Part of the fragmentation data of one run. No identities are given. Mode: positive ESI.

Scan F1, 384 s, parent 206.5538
105.0290 100
106.0346 18
107.0347 13
107.0773 12
116.9934 14
160.9894 42
165.9969 13
179.0059 25
197.0072 96
202.0131 30

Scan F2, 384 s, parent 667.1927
337.1029 75
338.1053 14
351.1190 25
353.0765 100
354.0797 16
355.0780 6
369.1910 6
371.2063 10
373.2239 13
391.2307 5

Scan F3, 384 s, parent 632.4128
105.0309 5
149.0566 100
150.0594 12
282.2776 14
300.2861 17
301.2874 5
318.2977 76
319.3015 19
321.1281 16
337.1024 8

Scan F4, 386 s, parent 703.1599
149.0561 36
261.2206 13
337.1025 50
353.1638 16
353.2651 19
389.0443 24
393.2566 47
407.0566 100
408.0576 32
409.0522 42

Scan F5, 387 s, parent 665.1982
149.0570 5
334.0938 3
337.1018 100
338.1056 20
349.1912 3
351.0852 5
353.0760 21
354.0757 5
367.1771 3
373.2196 3

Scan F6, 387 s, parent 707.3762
149.0571 20
337.1028 100
338.1034 17
357.2411 9
393.2596 94
394.2646 28
395.1074 11
407.0543 14
408.0585 14
409.0515 42

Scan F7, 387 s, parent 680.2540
334.0969 3
337.1018 53
338.1059 11
339.1062 3
365.1341 100
366.1371 23
367.1424 5
367.2028 4

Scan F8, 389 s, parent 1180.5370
563.2986 48
623.3152 36
683.3408 61
743.3652 41
803.3779 50
983.4460 50
984.4467 34
1043.4746 45
1044.4729 32
1180.5471 100

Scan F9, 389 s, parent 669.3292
337.1029 32
338.1075 11
353.0756 43
355.2130 41
371.2114 14
373.2234 100
374.2294 21
391.2343 57
392.2383 15
669.3317 18

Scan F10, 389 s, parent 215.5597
77.0286 12
105.0288 100
109.0977 13
135.1179 12
160.9869 56
165.9865 19
175.0655 14
179.0030 36
184.0029 39
197.0101 73

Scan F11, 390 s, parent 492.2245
105.0286 9
149.0562 30
285.0692 4
334.0941 100
335.0964 6
335.1706 5
371.0836 4
373.2251 4
389.0913 7
475.1057 9

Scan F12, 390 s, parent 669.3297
247.0811 11
337.1024 100
338.1068 20
339.2509 19
353.0833 18
355.2139 20
373.2246 76
374.2255 17
391.2351 35
669.3257 12

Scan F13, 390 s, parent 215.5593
77.0347 14
77.0670 13
105.0294 100
106.0351 13
116.0220 14
160.9843 15
178.9976 50
197.0079 93
198.0138 12
202.0088 13

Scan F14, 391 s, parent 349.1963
105.0298 72
121.0243 100
121.0468 14
149.0568 81
165.0509 57
166.0557 10
188.9938 7
215.0224 12
266.1679 8
349.1961 7

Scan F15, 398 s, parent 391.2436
105.0285 86
106.0309 9
107.0377 6
109.0987 6
149.0569 11
163.0724 17
195.0632 15
261.1043 6
389.1897 8
391.2427 100

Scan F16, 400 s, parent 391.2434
105.0294 100
105.0692 9
106.0332 7
119.0467 7
148.1214 6
149.0573 28
163.0730 45
177.0545 7
335.1544 7
391.2409 46

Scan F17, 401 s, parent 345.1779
91.0495 15
105.0294 52
106.0338 7
119.0454 89
120.0477 6
149.0562 74
163.0719 100
164.0740 11
289.1153 6
345.1737 4

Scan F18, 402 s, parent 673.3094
149.0568 9
163.0716 11
289.1169 7
345.1780 100
346.1823 12
347.1855 3
351.1174 23
352.1243 4
365.1347 2

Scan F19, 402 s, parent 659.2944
133.0812 3
149.0567 7
163.0712 7
289.1169 5
331.1870 5
335.1213 5
337.1048 7
345.1778 100
346.1823 22
351.1199 21

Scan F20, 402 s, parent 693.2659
89.0567 4
133.0802 10
177.1077 4
247.2054 3
337.1041 5
351.1176 67
352.1216 13
353.1238 5
365.1335 100
366.1360 27

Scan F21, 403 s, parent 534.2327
105.0296 12
113.0555 4
149.0562 100
150.0599 11
193.0828 8
351.1419 2

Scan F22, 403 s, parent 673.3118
89.0561 24
133.0825 41
149.0566 19
163.0708 41
177.1087 20
247.2009 19
331.1885 29
345.1794 100
351.1200 28
365.1400 46

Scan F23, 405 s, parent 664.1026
89.0551 19
133.0824 92
175.0941 19
177.1091 69
221.1348 26
247.2024 44
291.2304 47
337.1018 82
351.1178 100
352.1220 20

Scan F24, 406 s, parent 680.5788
133.1118 37
177.1484 36
221.1850 16
247.2585 19
291.2937 24
337.1764 54
351.1945 10
365.2154 100
366.2195 26
451.3291 10

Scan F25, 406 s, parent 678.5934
89.0751 10
133.1108 28
177.1483 22
221.1839 13
247.2567 11
291.2955 21
337.1772 53
351.1948 11
365.2141 100
366.2176 25

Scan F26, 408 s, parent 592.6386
89.0943 28
121.1141 28
133.1411 100
165.1613 20
177.1871 94
221.2339 42
247.3122 46
283.2985 22
291.3587 66
451.4280 24

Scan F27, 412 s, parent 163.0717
77.0332 41
78.0409 6
81.0294 5
84.9549 3
105.0285 100
105.0524 7
106.0311 12
111.0439 2
116.0521 3
120.0392 2

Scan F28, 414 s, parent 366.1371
105.0671 18
119.0824 42
136.0096 19
163.0730 22
230.1267 16
255.2095 24
266.1495 27
287.1182 15
351.1785 17
366.1379 100

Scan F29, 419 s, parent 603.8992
89.0554 22
121.0608 21
133.0820 100
165.0878 27
177.1087 73
221.1361 25
247.2013 46
261.1077 21
291.2299 68
365.1321 41

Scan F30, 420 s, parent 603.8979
89.0536 18
133.0820 100
165.0880 17
175.0929 17
177.1087 53
221.1360 18
247.2037 27
261.1067 36
291.2282 68
365.1344 83

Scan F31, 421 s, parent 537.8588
89.0549 16
121.0609 38
133.0819 100
147.0752 16
165.0882 46
177.1084 68
209.1127 18
247.2042 46
248.2048 19
291.2294 59

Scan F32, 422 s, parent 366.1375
105.0287 86
106.0317 7
163.0714 17
166.0845 8
218.0151 8
219.0127 18
243.0958 24
270.2181 8
363.0543 7
366.1367 100

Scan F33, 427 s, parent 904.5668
177.1139 6
295.2235 3
609.2526 3
611.4164 11
612.4223 6
691.3373 5
852.4000 3
900.5971 5
901.5876 4
904.5647 100

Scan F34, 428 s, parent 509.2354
105.0283 31
163.0716 59
177.1077 7
301.1064 33
362.1246 100
363.1280 10
399.1097 24
495.3862 10
503.1354 67
504.1418 16

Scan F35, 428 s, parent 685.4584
133.0828 74
163.0719 75
165.0861 34
177.1078 74
261.2203 36
341.2596 99
344.3152 53
671.4959 37
683.4292 100
685.4549 46

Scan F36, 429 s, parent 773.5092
133.0818 12
163.0725 11
177.1097 11
365.1334 46
427.1048 17
428.1080 18
445.1107 10
446.1161 15
497.0778 11
771.4837 100

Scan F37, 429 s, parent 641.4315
89.0547 28
133.0821 74
163.0712 100
177.1100 74
221.1330 25
261.2251 30
305.2461 41
365.1310 48
627.4644 86
639.4086 60

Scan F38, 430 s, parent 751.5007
133.0833 43
163.0723 25
177.1093 20
221.1362 16
291.2279 13
305.2457 14
365.1346 16
411.1269 44
749.5003 18
751.5110 100

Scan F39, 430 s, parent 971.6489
133.0812 7
163.0715 9
177.1077 7
429.3672 8
675.3187 26
676.3172 9
967.6940 14
968.6978 8
969.6754 31
971.6524 100

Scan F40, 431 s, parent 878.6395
89.0559 13
133.0828 53
175.0937 9
177.1109 29
221.1365 17
271.2639 11
315.2857 11
679.4090 8
861.6171 25
878.6444 100

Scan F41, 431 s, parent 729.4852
133.0829 8
177.1091 6
210.1034 2
221.1351 2
305.2442 5
365.1354 4
721.4702 2
727.4586 100

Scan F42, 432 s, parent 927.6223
133.0818 6
369.1901 6
627.3981 7
628.4045 4
631.4311 9
632.4210 3
889.4109 3
923.6620 5
924.6759 5
927.6221 100

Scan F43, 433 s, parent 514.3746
89.0546 34
133.0811 100
163.0722 26
177.1086 50
221.1355 28
327.1971 20
362.1244 29
495.3900 25
496.3888 14
503.1340 16

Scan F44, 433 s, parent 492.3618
105.0289 20
117.0877 18
124.0774 15
133.0813 100
175.0917 14
177.1086 73
239.1424 14
283.1750 20
489.3247 15
490.3167 14

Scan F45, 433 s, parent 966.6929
117.0862 21
133.0829 34
175.0910 14
175.1296 11
177.1111 46
221.1323 13
315.2883 15
459.2421 10
949.6688 17
966.6906 100

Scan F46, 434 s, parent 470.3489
89.0545 17
133.0830 100
134.0847 8
177.1083 55
221.1368 15
222.1435 7
239.1449 14
283.1700 22
284.1836 13
451.3570 15

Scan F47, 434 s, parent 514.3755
89.0538 16
133.0822 100
163.0720 26
177.1087 42
221.1351 14
227.1252 13
283.1722 19
327.1982 28
362.1266 27
495.3831 40

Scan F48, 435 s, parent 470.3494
89.0554 31
131.0639 13
133.0827 100
177.1107 75
195.1182 13
221.1347 25
283.1730 40
284.1750 19
333.1888 17
451.3597 33

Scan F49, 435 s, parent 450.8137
89.0532 50
117.0862 16
133.0831 70
177.1068 56
221.1334 13
239.1012 16
241.2135 100
265.1657 16
283.0944 29
333.2075 16

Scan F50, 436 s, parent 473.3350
89.0567 27
133.0835 69
177.1089 100
178.1105 19
188.0989 21
289.1624 23
309.1785 17
327.1963 31
399.2696 18
471.3417 17

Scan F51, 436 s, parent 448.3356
89.0539 47
133.0812 100
149.0562 18
177.1076 85
185.1297 18
221.1384 24
239.1061 14
283.0926 34
283.1715 17
333.1948 14

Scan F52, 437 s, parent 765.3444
184.0688 3
365.1332 100
366.1359 22
367.1399 3
423.1972 39
424.1984 8

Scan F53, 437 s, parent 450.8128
89.0540 42
133.0813 100
134.0859 25
149.0573 60
175.0941 27
177.1086 89
241.2163 81
283.1770 32
289.1581 26
333.1802 27

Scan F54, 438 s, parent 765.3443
184.0704 5
291.2309 2
365.1334 100
366.1383 19
367.1358 3
423.1977 47
424.1989 10
425.2021 2

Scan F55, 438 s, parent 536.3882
89.0554 27
117.0882 12
133.0818 100
177.1079 65
221.1349 24
241.2148 13
261.1071 28
283.1699 16
327.1980 12
353.2162 12

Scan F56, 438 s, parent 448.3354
89.0602 11
105.0322 10
133.0819 61
149.0558 100
163.0729 8
177.1089 35
283.0862 7
283.1728 8
289.1575 7
333.1881 7

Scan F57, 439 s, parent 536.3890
89.0555 30
133.0820 100
177.1100 66
183.2068 22
221.1348 23
261.1081 47
283.1724 22
355.2172 16
371.2188 19
533.3862 25

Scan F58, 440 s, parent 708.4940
337.1023 3
365.1335 52
366.1373 13
393.1638 3
394.1653 2
423.1968 3
705.4667 3
708.4937 100

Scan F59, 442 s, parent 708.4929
365.1347 29
366.1382 8
393.1684 2
708.4932 100

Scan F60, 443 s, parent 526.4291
89.0553 49
105.0284 9
133.0815 100
149.0556 39
177.1091 35
184.0701 84
233.0780 23
239.1449 10
327.1981 32
509.4072 16

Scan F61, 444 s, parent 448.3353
89.0551 29
102.0633 31
124.0758 16
131.0659 18
133.0809 100
177.1089 95
239.1455 14
283.1740 41
333.1837 18
445.3386 34

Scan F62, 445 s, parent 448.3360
85.0974 11
89.0551 12
133.0813 100
151.0945 12
166.0849 9
177.1085 48
183.2081 15
227.2330 10
309.1928 9
445.3341 18

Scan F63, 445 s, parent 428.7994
89.0556 40
133.0818 86
165.0905 29
177.1100 44
221.1353 21
249.1100 26
283.1755 19
324.3252 100
325.3277 23
371.2114 27

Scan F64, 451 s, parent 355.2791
105.0279 8
119.0434 7
191.0726 7
243.1066 9
273.1921 7
319.2110 7
321.2047 6
339.2227 11
340.2254 6
355.2778 100

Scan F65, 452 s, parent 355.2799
151.0032 2
157.0141 2
163.0736 4
163.1429 2
227.0499 2
321.2097 2
337.2261 3
339.2206 4
353.2000 4
355.2801 100

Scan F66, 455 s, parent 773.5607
89.0551 53
117.0876 25
133.0805 100
177.1102 40
183.2075 19
184.0699 37
271.2591 19
477.2424 18
479.2639 21
769.4998 20

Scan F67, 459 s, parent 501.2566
215.0400 33
343.1228 9
345.1405 9
371.1209 16
389.1319 8
399.1921 16
401.2030 17
427.1821 19
445.1932 38
501.2564 100

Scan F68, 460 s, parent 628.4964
133.0826 45
149.0568 28
177.1109 28
221.1331 20
311.2523 23
337.1020 100
338.1084 17
393.3474 20
415.2529 18
611.4692 20

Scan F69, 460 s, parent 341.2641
100.9835 6
105.0281 100
119.0797 9
163.0727 46
189.0372 8
233.0662 11
244.9455 6
319.1971 6
339.2314 6
341.2615 10

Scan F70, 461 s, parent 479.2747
89.0550 8
133.0815 22
136.9962 37
177.1092 13
191.0077 20
200.9921 10
219.0022 100
220.0044 9
237.0121 9
283.1732 15

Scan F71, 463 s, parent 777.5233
355.2793 88
356.2832 18
357.2867 2
389.1704 4
424.2577 2
445.2304 100
446.2353 19
447.2390 4

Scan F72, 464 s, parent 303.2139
89.0191 100
90.0226 12
99.0013 41
99.0405 5
109.1009 6
117.0142 4
145.0843 14
155.0685 4
159.1352 5
263.1715 4

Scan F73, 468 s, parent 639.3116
217.1006 3
325.1961 100
326.1978 11
327.2060 2
337.1022 77
338.1071 15
339.1078 2
636.4153 3

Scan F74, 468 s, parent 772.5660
180.9848 40
198.9965 18
237.0489 31
293.1128 21
349.1751 22
355.2789 30
367.1867 30
423.2484 100
424.2498 25
445.2308 46

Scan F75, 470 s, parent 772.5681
180.9869 31
237.0491 30
293.1120 19
311.1217 18
349.1759 14
355.2822 40
367.1853 34
423.2466 100
424.2517 21
445.2321 42

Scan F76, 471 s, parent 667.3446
325.1971 67
326.2026 11
355.2818 31
365.1349 100
366.1368 31
367.1424 5
367.2055 5
663.4631 5
664.4632 20
665.4494 5

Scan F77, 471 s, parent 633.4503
133.0822 5
303.2198 4
321.2320 3
325.1979 5
337.1016 45
338.1074 4
355.2112 6
373.2255 5
631.4322 8
633.4543 100

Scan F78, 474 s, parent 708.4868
154.0828 15
172.0928 10
190.1047 19
356.3482 7
365.1335 63
366.1368 17
510.4130 19
528.4256 100
529.4261 35
546.4417 14

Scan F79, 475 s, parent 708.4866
155.0652 12
172.0900 16
190.1051 9
365.1334 100
366.1358 33
510.4098 16
528.4219 97
529.4320 35
547.4352 12
705.4841 12

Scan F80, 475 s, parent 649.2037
105.0299 2
149.0553 16
337.1024 100
338.1064 17
355.2809 5
365.1338 5
527.1666 11
647.4135 8
647.4637 16
649.2046 50

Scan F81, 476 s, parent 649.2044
105.0290 3
149.0570 20
150.0602 2
337.1027 71
338.1065 8
355.2747 2
365.1343 4
527.1699 4
647.4672 8
649.2032 100

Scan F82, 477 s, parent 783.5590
146.9813 2
184.0704 7
355.2799 100
356.2838 19
451.2657 22
452.2652 5
497.2646 5
498.2719 2
599.5001 2

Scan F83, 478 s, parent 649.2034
105.0300 5
149.0558 20
163.0706 4
337.1022 100
338.1083 14
365.1331 8
527.1633 5
647.4001 4
647.4677 11
649.2052 93

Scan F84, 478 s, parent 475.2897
97.0237 8
105.0286 8
113.0185 15
123.0054 36
141.0145 100
159.0251 71
169.0099 54
187.0220 81
197.0056 10
215.0150 8

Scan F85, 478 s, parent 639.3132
133.0827 9
311.2494 20
325.1962 90
326.2014 28
337.1024 100
338.1044 30
497.2725 8
559.2856 10
636.4214 12
637.4327 8

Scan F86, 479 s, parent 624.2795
105.0293 22
133.0826 3
163.0720 100
164.0759 8
311.2504 7
312.2535 3
325.1947 9
337.1017 46
338.1068 8
411.3648 3

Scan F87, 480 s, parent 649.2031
149.0544 5
163.0704 5
311.2522 3
337.1027 100
338.1058 14
365.1337 7
527.1668 2
647.4609 9
649.1988 25

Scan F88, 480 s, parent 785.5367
149.0538 5
184.0700 53
283.2639 5
355.2807 20
445.2282 6
481.2576 5
493.2419 5
497.2715 100
498.2752 16
499.2880 7

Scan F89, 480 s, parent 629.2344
133.0819 3
177.1096 3
261.1075 26
325.1973 7
338.1073 3
409.1225 27
410.1258 3
507.1972 13
508.2018 5
629.2330 100

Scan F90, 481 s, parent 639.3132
89.0557 10
133.0817 9
163.0679 5
325.1967 99
325.2777 7
326.1962 28
337.1019 100
338.1012 17
339.1138 6
637.4177 5

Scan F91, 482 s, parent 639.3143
133.0815 6
227.1291 5
293.2099 6
325.1972 100
325.2697 5
326.2005 31
337.1033 83
338.1039 19
636.4314 5
637.4109 9

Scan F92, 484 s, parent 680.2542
337.1031 47
338.1045 8
339.1085 2
355.2780 2
365.1341 100
366.1373 19
367.1443 2
369.2956 3
677.4792 18
678.4867 9

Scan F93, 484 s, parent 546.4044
193.0484 9
234.0753 5
247.1349 4
247.2016 4
267.1243 11
283.2533 6
312.2580 5
337.1033 51
338.1038 13
546.4047 100

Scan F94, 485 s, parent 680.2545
337.1028 48
338.1057 8
365.1336 100
366.1369 19
367.1388 3
677.4756 14
678.4809 6

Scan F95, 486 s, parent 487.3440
113.0193 8
123.1151 8
149.0936 6
169.0814 7
381.3093 15
423.3210 48
424.3267 8
469.3271 100
470.3318 43
485.3232 6

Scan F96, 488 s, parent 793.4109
184.0687 4
337.1019 7
365.1343 35
366.1371 5
369.2936 10
451.2649 100
452.2687 27
453.2751 5
479.2566 7
791.5350 3

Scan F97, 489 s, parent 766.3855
184.0700 2
337.1023 29
338.1048 6
451.2650 100
452.2691 25
453.2711 3

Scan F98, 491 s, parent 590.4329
177.1071 13
209.1125 11
333.2836 16
393.3523 40
394.3526 12
403.2331 12
411.3624 100
412.3640 19
429.3705 8
588.4409 9

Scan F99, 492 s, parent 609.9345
117.0864 47
175.1277 58
233.1703 69
291.2119 55
349.2586 25
367.2702 21
389.2515 37
395.3651 100
407.2945 22
505.3305 22

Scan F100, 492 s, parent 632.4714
133.0823 94
165.0872 47
177.1054 77
289.2523 68
291.2239 47
333.2754 100
334.2796 53
337.1106 86
338.1064 68
629.4053 65

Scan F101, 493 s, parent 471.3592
95.0968 17
197.1247 14
199.1252 18
211.1387 16
261.1093 19
383.3279 59
384.3336 27
425.3351 37
453.3307 100
454.3391 28

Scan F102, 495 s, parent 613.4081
175.1309 9
191.1422 9
273.1652 8
366.1364 6
371.2339 7
411.3552 9
447.2900 9
505.3264 7
611.4407 8
613.4099 100

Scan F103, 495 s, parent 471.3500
109.0990 12
133.0974 19
137.1286 12
175.1465 13
261.1060 13
383.3298 44
425.3405 23
435.3204 18
453.3319 100
454.3309 32

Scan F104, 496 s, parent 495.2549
322.3435 9
327.0666 9
365.1180 6
383.1285 60
384.1294 10
439.1919 100
440.1947 19
441.1890 5
493.3275 11
495.2533 85

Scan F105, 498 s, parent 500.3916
121.0594 100
133.0834 35
154.0834 30
165.0891 60
173.1296 23
209.1135 32
261.1119 56
289.2471 57
315.1871 24
333.2781 26

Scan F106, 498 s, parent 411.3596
89.0573 58
93.0582 34
113.0563 42
121.0804 40
135.1056 36
142.0726 56
175.1087 33
335.2541 34
375.3224 53
411.3540 100

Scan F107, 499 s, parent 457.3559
95.0797 21
121.0596 11
175.1429 9
189.1636 10
197.0041 14
245.2278 22
289.2520 13
409.3458 18
421.3469 34
457.3497 100

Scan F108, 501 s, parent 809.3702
177.1100 2
184.0714 5
337.1036 16
338.1003 2
439.1906 3
495.2543 100
496.2581 24
497.2569 3

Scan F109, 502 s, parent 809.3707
177.1084 3
184.0696 11
337.1021 23
338.1041 4
366.1354 3
495.2528 100
495.3337 4
496.2580 28
497.2632 11
552.5324 3

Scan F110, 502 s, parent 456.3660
92.0536 72
97.0802 50
107.0763 54
111.0784 70
121.0605 100
149.0880 51
185.1328 67
207.0585 62
213.1590 60
231.2104 62

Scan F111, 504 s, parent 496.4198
133.0813 20
261.1112 19
365.1888 41
385.1471 22
393.1927 15
439.1885 18
441.2072 60
442.2142 29
493.3234 100
494.3333 54

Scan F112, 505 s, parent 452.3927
89.0550 69
95.0812 24
121.0955 36
173.1293 39
189.1600 19
191.1759 24
419.3320 26
437.3411 100
449.3018 19
450.3072 20

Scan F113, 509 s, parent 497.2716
93.0648 8
135.1093 12
191.1011 13
207.1454 9
385.1471 33
389.2747 9
441.2092 64
442.2199 16
495.3616 15
497.2720 100

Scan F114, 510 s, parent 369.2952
81.0669 12
93.0638 7
95.0450 9
119.0819 8
121.0969 21
205.1997 7
209.1823 9
324.3178 9
352.2979 8
369.2923 100

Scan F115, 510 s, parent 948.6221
369.2965 3
527.2311 2
601.3109 100
602.3137 54
603.3140 17
604.3176 3

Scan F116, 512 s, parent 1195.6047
579.3200 4
601.3073 17
602.3132 4
615.4077 2
617.2825 100
618.2882 28
619.2821 8

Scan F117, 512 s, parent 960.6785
133.0812 13
177.1109 10
309.2762 100
310.2784 14
441.3582 10
501.3585 11
601.3081 70
602.3204 19
603.3203 8
960.6877 23

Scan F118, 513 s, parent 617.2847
167.0644 22
315.0938 33
375.0456 22
431.0974 37
487.1849 29
505.1758 47
561.2433 100
562.2400 27
614.4021 40
615.4354 78

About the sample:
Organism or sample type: Homo sapiens
Instrument: maXis
Study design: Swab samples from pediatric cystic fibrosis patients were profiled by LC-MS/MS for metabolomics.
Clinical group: pediatric cystic fibrosis
Method: maXis LC-MS/MS
Data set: Pediatric CF samples
